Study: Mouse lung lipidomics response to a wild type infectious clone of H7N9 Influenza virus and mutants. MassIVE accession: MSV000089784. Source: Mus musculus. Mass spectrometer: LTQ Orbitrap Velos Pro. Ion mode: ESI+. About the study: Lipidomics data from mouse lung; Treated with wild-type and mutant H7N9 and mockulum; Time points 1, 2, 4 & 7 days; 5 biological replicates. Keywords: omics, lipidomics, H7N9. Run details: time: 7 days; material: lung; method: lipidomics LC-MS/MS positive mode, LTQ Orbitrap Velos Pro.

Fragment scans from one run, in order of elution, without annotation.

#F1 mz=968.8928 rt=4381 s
600.688   94 | 623.581   141 | 627.604   79 | 686.746   79 | 712.831   81 | 909.932   75 | 910.975   97 | 923.188   91
951.007   999 | 951.936   431

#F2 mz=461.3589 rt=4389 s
85.054   344 | 99.078   372 | 141.038   739 | 148.913   119 | 155.052   567 | 289.114   999 | 303.132   932 | 307.121   452
321.149   408 | 443.329   283

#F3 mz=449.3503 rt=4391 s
99.077   245 | 141.077   856 | 142.101   666 | 289.146   510 | 290.191   959 | 291.169   999 | 308.179   311 | 309.273   350
431.405   697 | 433.150   303

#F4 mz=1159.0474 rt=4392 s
575.522   153 | 577.557   591 | 601.541   143 | 603.587   999 | 605.612   357 | 857.875   502 | 859.840   913 | 885.824   799
1141.022   194 | 1142.139   142

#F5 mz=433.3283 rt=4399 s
99.098   189 | 127.048   595 | 141.079   655 | 148.961   203 | 275.060   999 | 289.165   943 | 293.216   277 | 307.173   280
320.902   289 | 322.920   187

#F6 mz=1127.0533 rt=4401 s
495.447   88 | 551.628   88 | 1028.103   159 | 1067.185   91 | 1091.228   89 | 1092.174   92 | 1108.487   309 | 1109.479   966
1110.188   999 | 1110.803   124

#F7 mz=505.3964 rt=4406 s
174.135   67 | 253.179   74 | 417.129   66 | 445.458   183 | 447.464   132 | 460.407   161 | 469.563   102 | 487.469   999
488.358   222 | 496.869   96

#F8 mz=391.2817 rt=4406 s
113.093   336 | 148.954   999 | 166.971   205 | 233.131   29 | 261.015   249 | 279.111   996 | 279.737   32 | 373.393   104
374.266   23

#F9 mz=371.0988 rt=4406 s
116.967   230 | 159.014   31 | 192.896   26 | 195.035   999 | 266.997   56 | 268.948   81 | 285.008   371 | 310.995   65
329.005   49 | 355.068   194

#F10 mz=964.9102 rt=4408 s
577.626   317 | 578.565   876 | 579.560   769 | 606.609   225 | 663.689   461 | 664.677   749 | 665.676   865 | 690.744   628
691.694   999 | 947.947   223

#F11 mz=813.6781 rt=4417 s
184.021   999 | 628.692   151 | 753.630   50 | 769.919   21 | 778.023   28 | 795.139   85 | 795.825   397 | 796.689   28

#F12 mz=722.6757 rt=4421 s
369.315   221 | 592.557   72 | 641.771   75 | 659.717   97 | 662.523   182 | 663.595   116 | 677.477   195 | 687.544   94
704.638   875 | 705.633   999

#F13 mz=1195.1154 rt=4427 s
415.481   37 | 619.761   46 | 749.744   51 | 817.908   45 | 885.956   62 | 1096.228   47 | 1135.201   38 | 1176.431   114
1177.399   210 | 1178.286   999

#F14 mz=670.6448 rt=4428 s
387.198   145 | 555.484   167 | 589.478   101 | 610.354   172 | 611.407   100 | 612.428   111 | 634.721   132 | 635.606   143
652.652   999 | 653.624   348

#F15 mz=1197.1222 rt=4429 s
617.406   59 | 750.773   59 | 818.938   67 | 886.982   78 | 940.953   52 | 987.109   55 | 1136.476   56 | 1178.429   159
1179.248   622 | 1180.215   999

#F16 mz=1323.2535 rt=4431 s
1227.545   88 | 1231.474   94 | 1260.600   193 | 1263.395   195 | 1274.376   176 | 1277.617   159 | 1288.598   107 | 1293.002   77
1305.588   999 | 1306.425   105

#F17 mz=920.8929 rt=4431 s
180.194   57 | 184.072   999 | 300.003   55 | 300.030   44 | 311.936   40 | 331.906   50 | 352.753   49 | 543.041   44
552.353   42 | 708.267   47

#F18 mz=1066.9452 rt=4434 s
653.619   159 | 681.728   104 | 717.845   114 | 719.849   82 | 745.763   266 | 765.729   141 | 1007.071   87 | 1048.144   92
1049.118   573 | 1050.112   999

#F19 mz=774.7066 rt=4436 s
100.112   91 | 101.059   42 | 109.101   25 | 184.072   999

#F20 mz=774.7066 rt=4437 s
184.001   397 | 369.367   802 | 390.231   152 | 633.740   296 | 714.696   154 | 716.911   91 | 738.853   136 | 755.755   102
756.788   999 | 757.837   775

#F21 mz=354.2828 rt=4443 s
103.077   999 | 175.075   705 | 266.994   37 | 336.401   70 | 337.229   299

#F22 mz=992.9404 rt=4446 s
578.678   422 | 579.662   309 | 606.735   525 | 607.728   493 | 690.744   444 | 691.755   999 | 692.851   705 | 693.752   797
719.864   684 | 975.974   258

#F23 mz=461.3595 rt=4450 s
85.080   250 | 99.084   401 | 141.050   666 | 148.936   139 | 155.057   518 | 289.139   999 | 303.104   833 | 307.154   402
321.156   367 | 443.379   215

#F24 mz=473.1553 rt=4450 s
100.112   24 | 103.075   45 | 116.967   182 | 195.035   999 | 237.081   396 | 361.155   35 | 417.217   60

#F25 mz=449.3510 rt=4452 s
85.086   251 | 141.054   832 | 142.083   624 | 289.040   401 | 290.150   969 | 291.128   999 | 308.163   330 | 309.163   335
431.388   629 | 433.160   236

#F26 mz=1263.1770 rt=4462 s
313.290   58 | 339.299   86 | 503.572   58 | 781.886   61 | 1090.157   73 | 1164.276   77 | 1203.790   67 | 1244.549   77
1245.345   284 | 1246.254   999

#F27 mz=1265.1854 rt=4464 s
409.485   41 | 477.547   41 | 954.982   41 | 956.101   48 | 1092.319   54 | 1166.160   51 | 1205.389   46 | 1246.609   91
1247.642   388 | 1248.329   999

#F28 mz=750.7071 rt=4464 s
100.112   415 | 184.072   999 | 185.075   122 | 217.137   72 | 220.204   67 | 298.789   70 | 438.340   66 | 514.546   65
520.848   72 | 651.301   82

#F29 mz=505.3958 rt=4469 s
405.484   63 | 445.351   151 | 447.326   122 | 448.792   57 | 460.240   210 | 469.379   81 | 486.773   103 | 487.442   999
488.386   344 | 496.964   72

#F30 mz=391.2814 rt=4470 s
113.063   291 | 148.948   905 | 166.967   205 | 233.126   24 | 261.131   183 | 279.120   999 | 373.256   128 | 374.308   24
